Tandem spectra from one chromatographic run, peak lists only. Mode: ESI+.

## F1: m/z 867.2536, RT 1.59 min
{123.039, 10}, {139.046, 12}, {179.001, 7}, {182.050, 7}, {191.069, 7}, {223.082, 8}, {263.056, 8}, {264.026, 10}, {274.022, 9}, {291.087, 18}, {305.045, 10}, {306.075, 10}, {322.969, 8}, {331.114, 11}, {338.221, 11}, {377.864, 8}, {378.702, 8}, {379.015, 11}, {398.445, 9}, {407.917, 8}, {423.126, 11}, {426.139, 9}, {445.112, 100}, {446.123, 24}, {447.140, 8}, {479.077, 13}, {511.607, 8}, {526.605, 8}, {527.131, 9}, {538.646, 8}, {541.103, 9}, {563.688, 8}, {574.111, 9}, {616.148, 9}, {629.188, 10}, {653.170, 9}

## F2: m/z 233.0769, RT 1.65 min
{105.033, 6}, {122.066, 3}, {125.096, 2}, {154.092, 3}, {166.017, 3}, {169.084, 3}, {188.996, 2}, {194.771, 5}, {194.998, 2}, {198.015, 3}, {203.940, 3}, {209.068, 6}, {209.953, 4}, {212.047, 3}, {214.145, 2}, {215.025, 10}, {215.127, 5}, {217.107, 3}, {233.081, 100}

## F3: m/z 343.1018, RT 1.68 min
{105.034, 16}, {163.075, 100}, {164.081, 11}, {169.044, 7}, {177.006, 5}, {181.051, 19}, {190.048, 4}, {260.092, 4}, {315.049, 6}, {341.146, 6}

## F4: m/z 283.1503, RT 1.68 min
{77.034, 5}, {105.035, 7}, {115.051, 4}, {125.055, 3}, {138.980, 4}, {139.040, 5}, {139.058, 3}, {152.152, 5}, {160.116, 4}, {176.098, 5}, {177.004, 4}, {181.052, 5}, {182.049, 5}, {183.097, 5}, {184.098, 4}, {190.086, 6}, {193.065, 4}, {195.032, 4}, {199.123, 6}, {201.096, 3}, {202.861, 5}, {204.088, 4}, {218.985, 5}, {227.061, 10}, {237.015, 5}, {243.061, 4}, {243.258, 5}, {247.050, 4}, {251.083, 6}, {258.911, 4}, {260.042, 4}, {265.017, 9}, {265.135, 17}, {276.921, 6}, {281.098, 4}, {283.152, 100}

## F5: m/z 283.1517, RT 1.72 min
{89.062, 13}, {111.041, 9}, {118.032, 9}, {121.061, 7}, {123.047, 7}, {134.067, 6}, {139.114, 6}, {164.054, 9}, {165.058, 6}, {173.049, 6}, {178.998, 7}, {184.070, 6}, {188.073, 5}, {190.050, 7}, {193.042, 5}, {197.009, 9}, {199.009, 5}, {205.016, 7}, {207.031, 9}, {207.098, 6}, {215.020, 12}, {215.059, 8}, {234.076, 8}, {240.977, 5}, {243.059, 8}, {243.894, 10}, {258.923, 8}, {261.074, 8}, {263.230, 8}, {265.151, 12}, {267.134, 9}, {267.195, 6}, {277.057, 6}, {283.153, 100}

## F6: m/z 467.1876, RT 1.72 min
{123.056, 8}, {134.062, 6}, {165.052, 7}, {187.033, 5}, {190.030, 7}, {215.023, 6}, {237.107, 6}, {241.076, 5}, {255.057, 6}, {260.047, 8}, {263.096, 6}, {274.065, 6}, {274.130, 6}, {285.107, 8}, {287.128, 5}, {297.093, 9}, {310.063, 5}, {321.117, 5}, {326.084, 8}, {328.066, 6}, {334.087, 6}, {338.107, 8}, {339.206, 6}, {341.062, 7}, {355.003, 5}, {365.135, 5}, {367.097, 6}, {405.068, 8}, {407.054, 9}, {421.887, 5}, {432.175, 6}, {445.092, 6}, {450.182, 11}, {450.656, 13}, {461.116, 5}, {467.191, 100}

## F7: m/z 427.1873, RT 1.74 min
{94.058, 8}, {114.088, 7}, {121.065, 8}, {136.033, 7}, {147.082, 8}, {149.059, 9}, {150.096, 10}, {157.102, 9}, {159.031, 7}, {159.080, 8}, {175.075, 12}, {193.084, 7}, {203.037, 8}, {210.046, 8}, {211.961, 8}, {217.118, 11}, {220.031, 7}, {223.113, 10}, {227.176, 10}, {229.136, 11}, {243.067, 8}, {247.136, 25}, {252.077, 9}, {257.067, 9}, {257.093, 8}, {265.143, 100}, {266.143, 18}, {267.973, 9}, {279.152, 11}, {286.069, 12}, {299.058, 10}, {319.163, 8}, {322.106, 10}, {345.742, 10}, {365.094, 7}, {398.128, 7}

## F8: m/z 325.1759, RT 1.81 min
{91.054, 6}, {101.042, 8}, {105.022, 6}, {111.078, 4}, {114.065, 6}, {116.073, 4}, {139.074, 6}, {141.053, 5}, {143.041, 7}, {149.061, 6}, {163.028, 5}, {167.048, 5}, {167.074, 7}, {190.116, 5}, {197.012, 8}, {201.051, 6}, {206.998, 6}, {207.115, 24}, {209.132, 7}, {212.049, 4}, {224.996, 6}, {251.136, 5}, {267.274, 6}, {274.081, 7}, {281.061, 6}, {308.140, 6}, {318.240, 8}, {323.095, 9}, {323.150, 4}, {325.173, 100}

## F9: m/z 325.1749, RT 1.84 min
{99.076, 5}, {122.100, 4}, {135.051, 7}, {147.983, 4}, {161.106, 4}, {162.071, 5}, {167.033, 4}, {174.083, 5}, {177.110, 6}, {185.044, 5}, {189.105, 10}, {203.073, 5}, {206.044, 5}, {207.082, 4}, {207.115, 13}, {208.108, 5}, {223.030, 4}, {225.123, 4}, {239.091, 4}, {244.061, 6}, {245.072, 4}, {245.112, 5}, {247.031, 6}, {253.009, 4}, {268.899, 4}, {276.749, 5}, {279.072, 4}, {282.139, 4}, {284.922, 4}, {295.883, 4}, {306.130, 4}, {323.075, 10}, {323.128, 4}, {323.152, 8}, {323.401, 7}, {325.177, 100}

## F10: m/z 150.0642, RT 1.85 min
{105.035, 100}, {106.036, 44}, {109.066, 9}, {115.063, 11}, {122.018, 9}, {127.044, 11}, {150.063, 80}

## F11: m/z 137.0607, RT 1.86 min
{94.042, 7}, {100.016, 12}, {109.100, 15}, {118.061, 5}, {122.034, 7}, {126.045, 12}, {137.058, 100}

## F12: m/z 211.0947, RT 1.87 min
{97.066, 8}, {105.034, 86}, {105.070, 7}, {133.064, 9}, {136.101, 8}, {137.099, 10}, {138.101, 5}, {140.033, 7}, {143.994, 6}, {149.058, 100}, {149.097, 7}, {150.916, 8}, {164.070, 8}, {167.040, 8}, {169.016, 10}, {183.016, 6}, {187.003, 8}, {193.074, 9}, {193.127, 15}, {196.133, 11}, {200.086, 11}, {201.062, 9}, {211.092, 59}

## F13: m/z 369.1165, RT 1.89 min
{105.032, 9}, {112.081, 5}, {133.102, 7}, {160.065, 8}, {186.049, 7}, {197.005, 6}, {197.062, 6}, {215.030, 8}, {217.042, 7}, {218.060, 7}, {220.066, 10}, {226.077, 10}, {231.019, 7}, {233.025, 10}, {241.033, 9}, {253.102, 9}, {265.098, 9}, {271.174, 6}, {272.870, 7}, {277.124, 11}, {280.113, 6}, {285.888, 7}, {294.078, 6}, {297.143, 6}, {313.026, 5}, {319.209, 7}, {320.946, 6}, {324.192, 8}, {331.068, 5}, {336.102, 8}, {350.139, 5}, {352.148, 8}, {354.097, 6}, {367.144, 11}, {369.119, 100}

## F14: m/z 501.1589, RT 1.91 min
{94.954, 7}, {137.055, 14}, {145.022, 10}, {157.086, 8}, {173.126, 7}, {185.048, 10}, {205.109, 14}, {209.061, 9}, {215.030, 9}, {223.091, 8}, {233.984, 9}, {250.103, 8}, {252.127, 7}, {260.052, 9}, {267.021, 9}, {268.072, 7}, {281.073, 9}, {293.072, 8}, {297.138, 10}, {312.012, 12}, {318.087, 9}, {325.058, 8}, {341.127, 14}, {349.030, 8}, {349.096, 12}, {359.100, 12}, {365.147, 9}, {405.105, 10}, {421.094, 9}, {427.522, 8}, {439.127, 8}, {498.653, 9}, {499.157, 12}, {499.247, 9}, {499.312, 8}, {501.164, 100}

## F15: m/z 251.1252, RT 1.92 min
{99.036, 69}, {105.009, 65}, {118.974, 100}, {123.066, 54}, {131.054, 52}, {132.083, 38}, {136.115, 40}, {150.983, 38}, {151.125, 33}, {157.099, 40}, {160.985, 52}, {164.043, 44}, {178.079, 33}, {180.005, 38}, {181.992, 42}, {183.034, 58}, {189.025, 33}, {192.076, 35}, {192.136, 33}, {193.085, 38}, {205.012, 46}, {205.039, 62}, {216.069, 60}, {245.110, 54}

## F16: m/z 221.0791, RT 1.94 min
{77.041, 14}, {100.987, 7}, {105.032, 12}, {125.096, 7}, {128.983, 7}, {136.112, 14}, {145.075, 7}, {148.107, 7}, {149.091, 6}, {150.984, 16}, {158.974, 9}, {159.086, 8}, {163.070, 6}, {183.069, 7}, {185.082, 11}, {192.053, 9}, {198.048, 10}, {198.996, 10}, {203.116, 8}, {209.067, 20}, {211.044, 7}, {218.045, 9}, {221.077, 100}

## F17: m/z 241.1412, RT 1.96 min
{79.056, 8}, {84.957, 5}, {85.031, 6}, {91.053, 5}, {97.062, 6}, {98.057, 7}, {98.978, 7}, {109.065, 5}, {111.076, 6}, {121.102, 6}, {135.118, 6}, {140.081, 5}, {143.089, 7}, {148.983, 9}, {158.048, 5}, {161.015, 7}, {162.102, 7}, {178.968, 6}, {181.049, 16}, {181.088, 9}, {182.051, 7}, {197.024, 7}, {197.077, 9}, {197.117, 6}, {207.127, 6}, {211.139, 11}, {217.108, 5}, {218.992, 8}, {221.058, 10}, {222.067, 6}, {222.165, 5}, {225.152, 7}, {226.829, 5}, {227.048, 6}, {232.088, 7}, {241.141, 100}

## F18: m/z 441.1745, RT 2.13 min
{84.080, 5}, {85.028, 5}, {89.059, 5}, {101.052, 5}, {123.042, 9}, {125.074, 5}, {128.072, 7}, {137.102, 5}, {144.110, 5}, {159.053, 6}, {161.097, 6}, {163.011, 6}, {187.057, 5}, {204.077, 5}, {210.143, 6}, {211.098, 5}, {215.132, 5}, {225.092, 5}, {233.082, 7}, {239.029, 5}, {251.126, 12}, {252.133, 5}, {269.077, 5}, {270.091, 5}, {279.124, 5}, {291.177, 5}, {302.091, 5}, {347.149, 6}, {348.109, 5}, {364.058, 7}, {365.015, 5}, {368.142, 5}, {389.084, 7}, {399.076, 8}, {439.116, 8}, {441.174, 100}

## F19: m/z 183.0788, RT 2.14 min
{95.088, 6}, {97.966, 9}, {99.079, 6}, {108.072, 13}, {111.081, 16}, {111.120, 9}, {113.962, 23}, {117.943, 8}, {119.085, 6}, {121.918, 9}, {123.040, 12}, {125.962, 5}, {127.066, 6}, {135.074, 7}, {137.062, 9}, {141.067, 14}, {141.953, 9}, {141.993, 7}, {145.013, 9}, {147.078, 5}, {150.052, 7}, {152.062, 8}, {154.938, 11}, {159.971, 44}, {161.042, 10}, {161.063, 14}, {165.094, 18}, {169.064, 12}, {177.980, 16}, {181.054, 7}, {183.079, 100}

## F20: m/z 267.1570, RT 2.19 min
{97.056, 7}, {98.062, 8}, {99.048, 8}, {105.028, 14}, {117.103, 11}, {123.083, 20}, {127.034, 8}, {131.083, 10}, {166.083, 6}, {171.035, 9}, {179.012, 14}, {191.080, 10}, {194.078, 7}, {197.009, 10}, {198.021, 6}, {204.137, 6}, {215.030, 9}, {242.973, 10}, {243.004, 9}, {249.062, 7}, {251.131, 6}, {252.128, 7}, {256.044, 6}, {256.948, 8}, {263.085, 8}, {265.142, 6}, {267.157, 100}

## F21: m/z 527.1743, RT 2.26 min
{105.036, 4}, {120.018, 4}, {149.059, 5}, {163.039, 4}, {170.053, 4}, {181.051, 4}, {185.036, 4}, {209.079, 6}, {214.005, 3}, {220.070, 7}, {221.084, 5}, {227.059, 4}, {253.116, 4}, {267.096, 7}, {269.143, 4}, {272.110, 6}, {278.119, 3}, {281.136, 8}, {283.112, 4}, {283.149, 5}, {294.068, 4}, {299.103, 6}, {301.053, 4}, {309.109, 5}, {329.084, 5}, {331.092, 4}, {334.089, 5}, {337.101, 18}, {338.116, 7}, {362.203, 3}, {368.092, 4}, {383.184, 4}, {404.165, 4}, {467.156, 6}, {489.190, 3}, {527.174, 100}

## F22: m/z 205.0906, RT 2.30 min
{116.988, 4}, {119.084, 4}, {120.047, 6}, {126.040, 4}, {130.122, 6}, {157.090, 4}, {161.065, 18}, {162.069, 4}, {163.026, 5}, {175.034, 5}, {179.084, 6}, {179.143, 5}, {183.075, 24}, {189.040, 4}, {205.092, 100}

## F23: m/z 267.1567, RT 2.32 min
{80.087, 5}, {83.054, 4}, {97.061, 4}, {99.042, 3}, {124.080, 3}, {130.040, 4}, {131.070, 3}, {147.983, 3}, {159.080, 3}, {161.099, 4}, {162.011, 4}, {171.042, 3}, {175.093, 3}, {177.050, 4}, {178.995, 3}, {188.070, 4}, {190.960, 3}, {191.113, 10}, {193.120, 3}, {197.011, 4}, {199.071, 3}, {204.081, 4}, {209.065, 3}, {210.990, 4}, {215.020, 5}, {216.083, 3}, {221.078, 8}, {226.105, 3}, {231.099, 3}, {237.110, 3}, {241.150, 3}, {245.068, 4}, {248.104, 6}, {249.116, 11}, {250.114, 6}, {267.156, 100}

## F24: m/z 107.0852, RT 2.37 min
{79.054, 30}, {91.046, 11}, {105.071, 7}, {107.086, 100}

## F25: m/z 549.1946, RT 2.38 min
{149.061, 7}, {157.056, 5}, {181.048, 5}, {233.075, 10}, {255.064, 4}, {266.149, 6}, {279.128, 5}, {287.104, 6}, {292.109, 6}, {308.119, 5}, {308.156, 7}, {309.121, 5}, {321.088, 5}, {323.107, 4}, {323.156, 6}, {337.106, 100}, {338.104, 11}, {338.135, 5}, {347.159, 4}, {352.112, 4}, {365.137, 9}, {418.110, 4}, {436.151, 5}, {453.155, 5}, {454.153, 5}, {479.137, 5}, {532.268, 5}, {549.195, 53}

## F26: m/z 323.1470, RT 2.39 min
{114.102, 10}, {119.082, 9}, {131.050, 8}, {133.097, 9}, {136.053, 21}, {144.071, 7}, {145.015, 7}, {147.106, 8}, {149.020, 8}, {155.052, 8}, {158.058, 8}, {166.086, 11}, {179.113, 8}, {180.112, 9}, {181.083, 7}, {186.115, 7}, {201.094, 8}, {207.032, 8}, {217.053, 7}, {223.137, 9}, {238.067, 11}, {242.991, 8}, {243.042, 8}, {256.157, 7}, {278.162, 7}, {283.079, 7}, {289.123, 8}, {294.806, 9}, {298.152, 7}, {304.678, 10}, {305.124, 12}, {306.173, 8}, {306.216, 7}, {321.127, 10}, {321.169, 9}, {323.147, 100}

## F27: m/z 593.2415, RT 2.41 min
{84.948, 7}, {130.033, 5}, {137.027, 5}, {137.061, 5}, {156.072, 6}, {201.054, 8}, {203.070, 5}, {240.022, 5}, {251.123, 17}, {267.113, 7}, {267.154, 8}, {281.134, 27}, {283.118, 5}, {283.155, 32}, {287.887, 6}, {295.684, 6}, {297.166, 6}, {299.140, 6}, {336.149, 5}, {337.102, 22}, {338.063, 5}, {349.112, 30}, {365.125, 6}, {365.158, 5}, {373.151, 5}, {381.205, 5}, {394.155, 7}, {408.061, 5}, {423.140, 6}, {435.047, 5}, {447.142, 6}, {447.187, 6}, {465.131, 5}, {477.764, 5}, {583.744, 5}, {593.242, 100}

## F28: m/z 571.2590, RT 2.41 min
{114.078, 4}, {121.099, 9}, {130.096, 6}, {145.104, 6}, {157.078, 4}, {163.113, 21}, {164.115, 7}, {181.123, 34}, {182.123, 5}, {185.122, 4}, {191.107, 21}, {209.117, 26}, {227.127, 43}, {245.138, 28}, {246.143, 5}, {263.149, 100}, {264.153, 32}, {265.153, 8}, {283.152, 18}, {297.169, 4}, {309.130, 6}, {313.157, 5}, {324.157, 7}, {325.119, 4}, {329.106, 4}, {337.105, 16}, {338.110, 5}, {365.136, 16}, {366.141, 4}, {450.696, 4}, {453.482, 6}, {461.995, 5}, {463.681, 5}, {492.191, 4}, {534.285, 5}, {569.208, 6}

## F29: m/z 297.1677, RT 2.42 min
{85.028, 7}, {99.081, 9}, {117.055, 6}, {121.065, 7}, {131.089, 9}, {134.076, 9}, {135.047, 6}, {139.075, 13}, {145.100, 5}, {147.071, 6}, {153.127, 6}, {165.084, 7}, {177.088, 9}, {180.030, 6}, {182.091, 6}, {185.050, 9}, {191.156, 6}, {193.040, 7}, {193.142, 7}, {195.067, 6}, {197.111, 10}, {197.132, 6}, {215.066, 7}, {223.098, 10}, {228.779, 7}, {245.035, 6}, {248.070, 5}, {254.118, 7}, {255.145, 8}, {256.022, 6}, {278.102, 6}, {279.175, 7}, {281.182, 9}, {295.116, 7}, {295.147, 6}, {297.171, 100}

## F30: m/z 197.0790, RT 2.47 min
{82.982, 9}, {107.085, 14}, {109.088, 6}, {111.044, 5}, {123.080, 7}, {124.975, 7}, {126.057, 10}, {127.080, 7}, {137.097, 14}, {141.021, 7}, {148.987, 6}, {149.098, 8}, {154.018, 9}, {164.017, 7}, {167.069, 6}, {179.109, 4}, {180.038, 4}, {195.047, 9}, {195.069, 5}, {197.080, 100}

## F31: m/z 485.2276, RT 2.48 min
{143.041, 12}, {159.119, 15}, {173.080, 12}, {182.034, 11}, {183.067, 11}, {213.058, 10}, {220.064, 10}, {228.065, 10}, {231.049, 13}, {231.117, 11}, {239.124, 21}, {249.068, 32}, {253.138, 11}, {267.156, 17}, {279.170, 11}, {290.175, 11}, {294.157, 12}, {295.162, 12}, {297.171, 10}, {309.171, 22}, {315.127, 11}, {336.174, 19}, {342.109, 10}, {350.198, 18}, {374.665, 12}, {386.185, 10}, {387.133, 18}, {402.162, 12}, {407.151, 11}, {408.221, 11}, {423.229, 100}, {424.240, 27}, {440.235, 10}, {467.214, 48}, {483.165, 19}, {485.231, 41}

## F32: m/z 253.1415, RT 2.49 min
{83.060, 6}, {100.050, 6}, {100.076, 7}, {105.046, 5}, {121.104, 6}, {123.079, 6}, {125.061, 7}, {131.091, 7}, {133.062, 7}, {144.072, 6}, {149.059, 9}, {156.070, 6}, {165.092, 4}, {169.081, 6}, {177.136, 7}, {190.095, 6}, {193.131, 9}, {195.038, 8}, {196.104, 5}, {197.078, 7}, {203.093, 8}, {207.031, 7}, {214.030, 6}, {220.021, 5}, {220.051, 5}, {221.070, 7}, {227.113, 5}, {231.039, 7}, {235.099, 6}, {237.112, 4}, {246.148, 5}, {249.063, 10}, {253.142, 100}

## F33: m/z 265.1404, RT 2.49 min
{99.044, 2}, {105.033, 7}, {106.037, 3}, {116.063, 2}, {123.077, 2}, {131.084, 3}, {136.931, 4}, {141.102, 3}, {149.059, 4}, {162.986, 3}, {163.024, 2}, {163.074, 2}, {171.031, 4}, {179.005, 2}, {183.104, 6}, {184.052, 3}, {195.047, 2}, {196.088, 3}, {197.014, 5}, {207.067, 4}, {207.098, 44}, {208.103, 3}, {209.118, 2}, {213.030, 2}, {221.117, 3}, {222.090, 2}, {224.098, 3}, {227.136, 4}, {233.099, 4}, {238.108, 3}, {247.087, 2}, {249.058, 2}, {249.109, 4}, {249.150, 5}, {255.113, 2}, {265.144, 100}

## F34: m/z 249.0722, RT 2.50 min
{81.071, 4}, {95.084, 4}, {105.036, 8}, {107.087, 5}, {128.064, 6}, {143.068, 6}, {143.107, 4}, {145.061, 9}, {151.110, 5}, {156.975, 4}, {162.095, 4}, {163.077, 4}, {171.096, 5}, {175.093, 5}, {177.089, 5}, {179.025, 5}, {183.101, 4}, {187.082, 4}, {187.123, 5}, {189.093, 4}, {191.110, 4}, {191.128, 6}, {194.156, 4}, {201.119, 8}, {211.129, 6}, {213.111, 6}, {215.026, 5}, {220.100, 10}, {227.154, 6}, {230.115, 5}, {237.057, 5}, {247.097, 5}, {249.075, 100}

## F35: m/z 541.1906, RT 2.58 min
{127.039, 4}, {151.038, 3}, {163.079, 5}, {167.073, 6}, {182.057, 5}, {191.076, 3}, {195.108, 3}, {199.114, 3}, {205.043, 4}, {213.091, 3}, {233.043, 4}, {255.129, 3}, {265.143, 5}, {282.148, 3}, {283.142, 4}, {285.015, 4}, {291.136, 3}, {329.089, 5}, {337.103, 19}, {338.108, 6}, {343.149, 3}, {365.140, 3}, {397.152, 4}, {407.137, 4}, {423.175, 3}, {439.156, 4}, {479.190, 5}, {480.187, 4}, {481.159, 3}, {498.498, 5}, {507.491, 5}, {523.183, 4}, {523.285, 6}, {539.197, 4}, {539.258, 6}, {541.189, 100}

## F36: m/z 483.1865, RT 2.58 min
{167.071, 4}, {192.080, 5}, {205.086, 24}, {207.099, 9}, {249.109, 6}, {303.122, 7}, {481.261, 100}

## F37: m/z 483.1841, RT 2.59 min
{167.067, 4}, {205.084, 13}, {207.107, 15}, {267.155, 10}, {480.232, 4}, {481.261, 100}

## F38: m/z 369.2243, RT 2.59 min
{123.041, 6}, {127.079, 4}, {129.065, 4}, {145.101, 6}, {167.070, 9}, {171.118, 6}, {181.087, 9}, {183.066, 5}, {187.038, 6}, {188.051, 5}, {188.073, 7}, {209.087, 8}, {213.129, 7}, {221.059, 5}, {224.109, 11}, {226.122, 4}, {236.099, 8}, {242.160, 5}, {254.109, 4}, {267.131, 11}, {279.090, 5}, {322.163, 6}, {323.109, 5}, {325.194, 5}, {328.054, 5}, {333.146, 8}, {343.031, 4}, {348.111, 8}, {349.081, 6}, {349.211, 5}, {351.217, 13}, {357.097, 4}, {367.142, 12}, {367.176, 23}, {367.214, 23}, {369.227, 100}

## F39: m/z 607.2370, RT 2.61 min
{163.076, 10}, {181.048, 14}, {189.054, 13}, {195.106, 8}, {241.041, 6}, {260.107, 9}, {263.097, 7}, {265.145, 8}, {267.153, 27}, {267.242, 6}, {268.156, 9}, {269.033, 6}, {291.128, 12}, {293.067, 8}, {295.111, 7}, {309.120, 7}, {311.193, 8}, {335.145, 8}, {337.106, 32}, {342.068, 9}, {359.180, 7}, {363.199, 8}, {365.137, 75}, {366.131, 17}, {390.154, 7}, {395.658, 6}, {401.158, 6}, {426.160, 7}, {445.182, 18}, {523.790, 6}, {558.179, 7}, {587.209, 8}, {589.778, 7}, {605.216, 14}, {605.371, 8}, {607.239, 100}

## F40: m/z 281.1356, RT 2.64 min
{105.070, 7}, {108.045, 11}, {116.072, 7}, {126.094, 7}, {135.104, 7}, {139.040, 11}, {141.056, 8}, {150.095, 12}, {151.039, 7}, {155.108, 8}, {160.989, 9}, {166.123, 7}, {167.032, 8}, {171.079, 9}, {180.077, 11}, {181.115, 8}, {183.100, 8}, {191.108, 7}, {195.100, 7}, {203.045, 9}, {204.052, 10}, {205.090, 8}, {232.067, 9}, {233.116, 16}, {239.137, 9}, {240.138, 7}, {242.054, 10}, {243.080, 9}, {244.053, 7}, {245.048, 11}, {245.154, 8}, {251.126, 13}, {263.121, 7}, {265.141, 7}, {265.186, 13}, {281.139, 100}

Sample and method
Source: Homo sapiens
MS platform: maXis
This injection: material: feces
Dataset: Danone fermentation study
